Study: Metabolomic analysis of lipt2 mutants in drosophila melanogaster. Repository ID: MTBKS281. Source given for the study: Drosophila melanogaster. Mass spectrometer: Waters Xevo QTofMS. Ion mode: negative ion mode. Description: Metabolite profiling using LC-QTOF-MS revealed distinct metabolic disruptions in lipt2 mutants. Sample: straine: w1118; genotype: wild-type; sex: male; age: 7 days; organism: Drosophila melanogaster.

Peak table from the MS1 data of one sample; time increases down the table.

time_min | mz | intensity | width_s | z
6.73 | 147.027 | 5.2e2 | 6 | 1
6.74 | 147.028 | 5.5e2 | 8 | 1
6.74 | 129.017 | 1.9e2 | 7 | 1
6.86 | 195.810 | 3.5e1 | 8 | -
6.90 | 161.043 | 8.7e1 | 6 | 1
6.90 | 184.059 | 5.9e1 | 11 | -
6.94 | 346.052 | 2.2e3 | 6 | 1
6.94 | 693.114 | 4.1e2 | 4 | 1
6.94 | 444.029 | 1.2e2 | 6 | -
6.94 | 419.986 | 6.6e1 | 9 | -
6.95 | 731.068 | 1.1e2 | 5 | 1
6.95 | 428.052 | 3.6e1 | 5 | -
6.95 | 131.032 | 3.5e1 | 4 | -
6.95 | 715.095 | 3.3e1 | 5 | -
7.01 | 217.000 | 6.5e1 | 20 | -
7.01 | 158.989 | 4.1e1 | 36 | -
7.07 | 184.058 | 5.5e1 | 14 | -
7.10 | 217.003 | 6.1e1 | 3 | -
7.16 | 174.038 | 1.4e3 | 6 | 1
7.16 | 130.050 | 4.7e1 | 6 | -
7.17 | 114.018 | 6.6e1 | 6 | -
7.22 | 217.003 | 6.2e1 | 10 | -
7.25 | 130.943 | 3.3e1 | 8 | -
7.35 | 188.054 | 2.0e2 | 5 | -
7.37 | 145.012 | 1.8e3 | 6 | 1
7.37 | 101.023 | 8.5e2 | 6 | 1
7.37 | 197.808 | 7.3e1 | 4 | -
7.37 | 199.805 | 3.9e1 | 6 | -
7.38 | 182.968 | 9.2e1 | 6 | -
7.38 | 328.989 | 7.5e1 | 4 | -
7.38 | 117.018 | 5.5e1 | 8 | -
7.38 | 134.891 | 4.2e1 | 6 | -
7.39 | 166.994 | 4.1e1 | 6 | -
7.45 | 254.080 | 1.2e2 | 7 | 1
7.46 | 218.102 | 6.0e2 | 6 | 1
7.50 | 71.013 | 6.6e1 | 4 | -
7.51 | 115.002 | 5.1e2 | 5 | 1
7.65 | 100.933 | 3.2e1 | 41 | -
7.69 | 534.120 | 4.2e1 | 8 | -
7.70 | 142.973 | 1.1e2 | 73 | -
7.73 | 217.001 | 6.0e1 | 9 | -
7.76 | 158.987 | 3.8e1 | 14 | -
7.77 | 130.941 | 3.8e1 | 7 | -
7.80 | 197.807 | 4.4e1 | 6 | -
7.83 | 134.892 | 3.6e1 | 7 | 1
7.84 | 96.959 | 2.1e2 | 6 | -
7.84 | 87.044 | 4.8e1 | 8 | -
7.85 | 131.035 | 3.4e1 | 6 | -
7.87 | 688.053 | 1.7e2 | 6 | 1
7.87 | 726.013 | 3.6e1 | 6 | -
7.88 | 217.005 | 6.3e1 | 6 | -
7.88 | 72.943 | 3.9e1 | 110 | -
7.90 | 195.810 | 3.6e1 | 36 | -
7.90 | 343.522 | 3.3e1 | 5 | -
7.98 | 127.000 | 7.5e1 | 67 | -
7.99 | 191.090 | 5.1e1 | 11 | -
8.08 | 191.016 | 3.3e1 | 16 | -
8.12 | 132.945 | 3.2e1 | 11 | -
8.14 | 190.051 | 4.6e1 | 5 | -
8.14 | 313.102 | 3.8e1 | 4 | -
8.16 | 197.808 | 3.9e1 | 11 | -
8.18 | 169.048 | 7.1e1 | 12 | -
8.22 | 565.044 | 2.3e2 | 6 | 1
8.22 | 603.001 | 7.8e1 | 4 | -
8.22 | 129.017 | 7.0e1 | 20 | -
8.35 | 606.072 | 2.7e2 | 5 | 1
8.36 | 644.031 | 7.3e1 | 5 | 1
8.46 | 169.049 | 9.5e1 | 25 | -
8.46 | 132.946 | 3.3e1 | 13 | -
8.49 | 158.988 | 4.4e1 | 58 | -
8.54 | 130.945 | 3.7e1 | 38 | -
8.78 | 217.002 | 6.3e1 | 69 | -
8.83 | 247.041 | 4.5e1 | 7 | -
8.83 | 100.934 | 3.5e1 | 27 | -
8.84 | 158.990 | 3.8e1 | 13 | -
8.84 | 181.064 | 3.3e1 | 8 | -
9.04 | 158.989 | 4.1e1 | 12 | -
9.23 | 132.945 | 3.4e1 | 13 | -
9.25 | 130.943 | 3.4e1 | 36 | -
9.33 | 127.000 | 8.8e1 | 90 | -
9.35 | 155.071 | 5.2e1 | 24 | -
9.38 | 158.990 | 3.6e1 | 16 | -
9.40 | 448.009 | 4.8e1 | 6 | -
9.41 | 426.021 | 1.1e3 | 6 | 1
9.41 | 463.979 | 1.5e2 | 5 | -
9.42 | 72.944 | 5.2e1 | 13 | -
9.44 | 499.957 | 3.8e1 | 6 | -
9.66 | 130.943 | 3.8e1 | 6 | -
9.67 | 158.987 | 3.7e1 | 6 | -
9.72 | 187.059 | 3.4e1 | 11 | -
9.80 | 132.946 | 3.8e1 | 19 | -
9.81 | 143.034 | 1.3e2 | 13 | 1
9.84 | 99.044 | 4.0e1 | 15 | -
9.86 | 128.958 | 3.6e1 | 25 | -
9.93 | 112.985 | 4.0e1 | 21 | -
9.95 | 182.989 | 4.5e1 | 14 | -
9.97 | 173.079 | 3.8e1 | 11 | -
9.98 | 129.091 | 5.1e1 | 11 | -
9.98 | 217.003 | 5.1e1 | 48 | -
9.98 | 173.081 | 4.1e1 | 4 | 1
10.01 | 158.990 | 4.7e1 | 51 | -
10.10 | 462.064 | 5.3e1 | 6 | -
10.30 | 217.004 | 4.0e1 | 4 | -
10.35 | 142.975 | 1.0e2 | 8 | -
10.36 | 128.956 | 3.2e1 | 15 | -
10.42 | 158.990 | 4.6e1 | 14 | -
10.43 | 128.960 | 3.5e1 | 4 | -
10.44 | 70.946 | 3.4e1 | 11 | -
10.52 | 154.085 | 5.3e1 | 20 | -
10.57 | 217.005 | 3.9e1 | 8 | -
10.63 | 128.957 | 3.6e1 | 5 | -
10.70 | 175.097 | 8.2e1 | 13 | -
10.85 | 217.003 | 3.7e1 | 7 | -
10.87 | 132.947 | 3.6e1 | 25 | -
10.92 | 228.125 | 5.1e1 | 5 | -
10.93 | 272.115 | 4.3e1 | 6 | -
10.94 | 165.018 | 1.2e2 | 6 | -
10.94 | 121.030 | 3.5e1 | 6 | -
10.98 | 181.069 | 3.6e1 | 13 | -
11.02 | 238.891 | 8.7e1 | 4 | -
11.08 | 129.054 | 3.3e1 | 6 | -
11.12 | 155.070 | 2.8e2 | 11 | 1
11.12 | 111.081 | 1.0e2 | 10 | -
11.12 | 244.154 | 6.6e1 | 8 | -
11.13 | 280.133 | 8.2e1 | 6 | -
11.17 | 158.988 | 4.8e1 | 59 | -
11.34 | 132.945 | 3.5e1 | 15 | -
11.37 | 129.057 | 3.4e1 | 6 | -
11.40 | 181.068 | 3.3e1 | 22 | -
11.42 | 128.959 | 3.3e1 | 50 | -
11.47 | 157.086 | 2.4e2 | 8 | 1
11.47 | 744.079 | 4.1e1 | 5 | 1
11.48 | 170.081 | 1.2e2 | 6 | -
11.51 | 505.989 | 5.9e2 | 4 | 1
11.51 | 543.942 | 1.3e2 | 4 | 1
11.51 | 197.808 | 1.1e2 | 6 | 1
11.51 | 195.811 | 9.1e1 | 8 | -
11.51 | 70.947 | 5.5e1 | 33 | -
11.51 | 527.970 | 5.4e1 | 5 | -
11.51 | 72.944 | 4.5e1 | 57 | -
11.58 | 130.947 | 4.4e1 | 6 | -
11.58 | 155.072 | 4.1e1 | 22 | -
11.60 | 171.065 | 3.8e1 | 6 | -
11.62 | 130.943 | 4.0e1 | 14 | -
11.68 | 313.216 | 5.3e1 | 6 | -
11.68 | 158.988 | 3.8e1 | 11 | -
11.68 | 72.942 | 3.2e1 | 6 | -
11.70 | 313.210 | 5.0e1 | 6 | -
11.72 | 170.083 | 6.2e1 | 8 | -
11.79 | 130.943 | 4.3e1 | 7 | -
11.82 | 158.991 | 4.5e1 | 29 | -
11.90 | 142.974 | 1.2e2 | 230 | -
11.93 | 130.945 | 3.8e1 | 44 | -
11.94 | 203.131 | 4.8e1 | 6 | -
11.94 | 100.935 | 3.4e1 | 18 | -
12.07 | 132.946 | 3.5e1 | 29 | -
12.12 | 170.082 | 9.5e1 | 4 | -
12.13 | 240.125 | 4.7e1 | 4 | -
12.16 | 192.069 | 5.6e1 | 5 | -
12.16 | 119.035 | 3.3e1 | 53 | -
12.17 | 192.064 | 5.6e1 | 6 | -
12.18 | 181.070 | 3.6e1 | 18 | -
12.20 | 158.991 | 5.4e1 | 25 | -
12.23 | 128.962 | 3.4e1 | 15 | -
12.28 | 181.068 | 3.8e1 | 6 | -
12.31 | 158.986 | 4.1e1 | 8 | -
12.33 | 72.945 | 3.7e1 | 75 | -
12.40 | 198.114 | 5.5e1 | 5 | 1
12.41 | 181.070 | 3.5e1 | 24 | -
12.46 | 766.101 | 5.8e1 | 6 | -
12.48 | 766.114 | 4.9e1 | 8 | -
12.49 | 187.097 | 3.9e1 | 6 | -
12.55 | 156.990 | 4.4e2 | 634 | -
12.57 | 135.044 | 3.9e2 | 5 | 1
12.63 | 158.990 | 4.3e1 | 18 | -
12.70 | 887.910 | 3.2e1 | 4 | -
12.73 | 101.024 | 6.2e1 | 4 | -
12.74 | 132.946 | 3.7e1 | 15 | -
12.76 | 155.070 | 4.1e1 | 6 | -
12.78 | 112.986 | 4.2e1 | 78 | -
12.82 | 242.139 | 5.2e1 | 7 | 1
12.88 | 158.989 | 5.1e1 | 11 | -
13.02 | 130.947 | 3.3e1 | 13 | -
13.05 | 235.065 | 5.2e1 | 9 | -
13.08 | 59.015 | 1.9e2 | 638 | -
13.08 | 186.113 | 4.8e1 | 6 | -
13.15 | 171.102 | 7.7e1 | 7 | -
13.15 | 128.960 | 4.2e1 | 50 | -
13.16 | 181.068 | 4.1e1 | 6 | -
13.18 | 168.989 | 4.5e2 | 4 | -
13.18 | 212.979 | 4.2e2 | 4 | -
13.19 | 158.991 | 4.4e1 | 32 | -
13.23 | 181.072 | 4.0e1 | 16 | -
13.30 | 142.974 | 1.4e2 | 134 | -
13.36 | 112.985 | 4.4e1 | 36 | -
13.36 | 130.945 | 3.3e1 | 30 | -
13.38 | 163.075 | 2.8e2 | 5 | 1
13.38 | 89.024 | 3.3e1 | 75 | -
13.44 | 141.016 | 3.6e2 | 295 | -
13.47 | 159.102 | 2.9e2 | 4 | -
